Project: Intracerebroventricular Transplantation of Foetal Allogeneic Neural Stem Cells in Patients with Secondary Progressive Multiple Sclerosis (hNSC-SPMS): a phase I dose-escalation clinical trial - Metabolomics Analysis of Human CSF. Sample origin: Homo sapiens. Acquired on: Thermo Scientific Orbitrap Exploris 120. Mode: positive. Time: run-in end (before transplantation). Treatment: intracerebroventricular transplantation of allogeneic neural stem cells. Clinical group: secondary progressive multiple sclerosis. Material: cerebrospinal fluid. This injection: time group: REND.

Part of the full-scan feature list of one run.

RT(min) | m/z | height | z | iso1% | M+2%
3.00 | 635.148 | 6.3e4 | - | - | -
3.00 | 481.157 | 4.8e4 | - | - | -
3.00 | 242.925 | 3.8e4 | - | - | -
3.00 | 357.049 | 3.7e4 | - | - | -
3.00 | 145.979 | 3.4e4 | - | - | -
3.00 | 706.191 | 4.0e5 | 1 | 39 | 17
3.00 | 725.123 | 1.8e5 | 1 | 61 | 50
3.00 | 575.106 | 1.4e5 | 1 | 39 | 33
3.00 | 130.159 | 1.2e5 | - | - | -
3.00 | 89.507 | 1.2e5 | - | - | -
3.00 | 731.131 | 1.0e5 | 1 | 42 | 39
3.00 | 627.119 | 6.9e4 | 1 | 41 | -
3.00 | 100.076 | 6.0e4 | - | - | -
3.00 | 110.522 | 4.9e4 | - | - | -
3.00 | 141.959 | 3.9e4 | - | - | -
3.00 | 427.245 | 3.7e4 | - | - | -
3.00 | 114.066 | 3.4e4 | - | - | -
3.01 | 501.376 | 4.3e5 | 1 | 25 | 5
3.01 | 496.421 | 1.4e5 | 1 | 25 | -
3.01 | 135.003 | 1.2e5 | - | - | -
3.01 | 363.930 | 9.7e4 | - | - | -
3.01 | 170.096 | 8.7e4 | - | - | -
3.01 | 797.203 | 5.4e4 | - | - | -
3.01 | 109.522 | 4.0e4 | - | - | -
3.01 | 357.300 | 3.4e4 | - | - | -
3.01 | 590.432 | 3.3e4 | - | - | -
3.01 | 256.264 | 2.2e5 | 1 | 21 | -
3.01 | 431.917 | 1.2e5 | - | - | -
3.01 | 217.105 | 7.3e4 | - | - | -
3.01 | 100.112 | 5.2e4 | - | - | -
3.02 | 426.218 | 2.6e5 | - | - | -
3.02 | 791.249 | 3.4e4 | - | - | -
3.02 | 113.071 | 6.4e5 | - | - | -
3.02 | 124.087 | 4.9e5 | - | - | -
3.02 | 83.060 | 3.4e5 | - | - | -
3.02 | 619.099 | 2.7e5 | 1 | 49 | 33
3.02 | 87.092 | 1.5e5 | - | - | -
3.02 | 111.020 | 1.4e5 | - | - | -
3.02 | 452.395 | 1.0e5 | 1 | 27 | -
3.02 | 101.071 | 8.1e4 | - | - | -
